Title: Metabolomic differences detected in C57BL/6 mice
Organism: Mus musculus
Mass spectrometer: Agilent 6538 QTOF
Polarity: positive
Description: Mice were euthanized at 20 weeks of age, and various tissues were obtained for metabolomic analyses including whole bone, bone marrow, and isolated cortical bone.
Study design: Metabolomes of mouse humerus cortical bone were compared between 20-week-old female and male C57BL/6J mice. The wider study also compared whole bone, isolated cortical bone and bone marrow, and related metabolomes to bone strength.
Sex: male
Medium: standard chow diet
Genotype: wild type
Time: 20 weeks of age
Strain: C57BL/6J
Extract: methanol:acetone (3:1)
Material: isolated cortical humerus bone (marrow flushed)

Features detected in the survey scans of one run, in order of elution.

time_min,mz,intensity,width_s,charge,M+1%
12.83,231.900,2.0e3,23,-,-
12.88,126.961,2.3e3,19,-,-
12.88,301.140,1.6e3,11,-,-
12.88,134.891,1.5e3,45,-,-
12.88,162.916,1.4e3,33,-,-
12.90,217.097,4.0e3,109,-,-
12.94,120.964,2.4e3,40,-,-
13.03,126.961,2.3e3,7,-,-
13.06,102.127,1.9e3,27,-,-
13.08,124.959,4.0e3,10,-,-
13.08,143.995,2.5e3,60,-,-
13.10,120.968,2.2e3,19,-,-
13.13,285.271,1.9e3,34,-,-
13.17,305.148,1.6e3,8,-,-
13.17,353.263,1.5e3,25,-,-
13.24,226.943,2.1e3,16,-,-
13.26,285.276,2.0e3,23,-,-
13.28,126.961,2.3e3,5,-,-
13.33,124.963,3.6e3,42,-,-
13.35,166.128,1.4e3,35,-,-
13.38,353.256,1.6e3,25,-,-
13.51,121.086,1.6e3,16,-,-
13.51,204.884,1.5e3,50,-,-
13.58,120.968,2.7e3,7,-,-
13.58,123.962,1.9e3,15,-,-
13.67,148.110,1.7e3,35,-,-
13.67,245.095,1.4e3,44,-,-
13.69,353.263,2.2e3,37,-,-
13.69,226.948,1.9e3,63,-,-
13.78,285.276,1.5e3,10,-,-
13.81,158.959,1.5e3,33,-,-
13.83,102.951,1.8e3,34,-,-
13.85,198.909,1.6e3,14,-,-
13.90,120.964,3.0e3,53,-,-
13.92,231.905,2.2e3,142,-,-
13.97,124.959,3.3e3,12,-,-
14.06,141.957,1.9e3,14,-,-
14.12,110.945,1.4e3,10,-,-
14.17,288.918,1.8e3,11,-,-
14.19,138.097,7.9e3,40,-,-
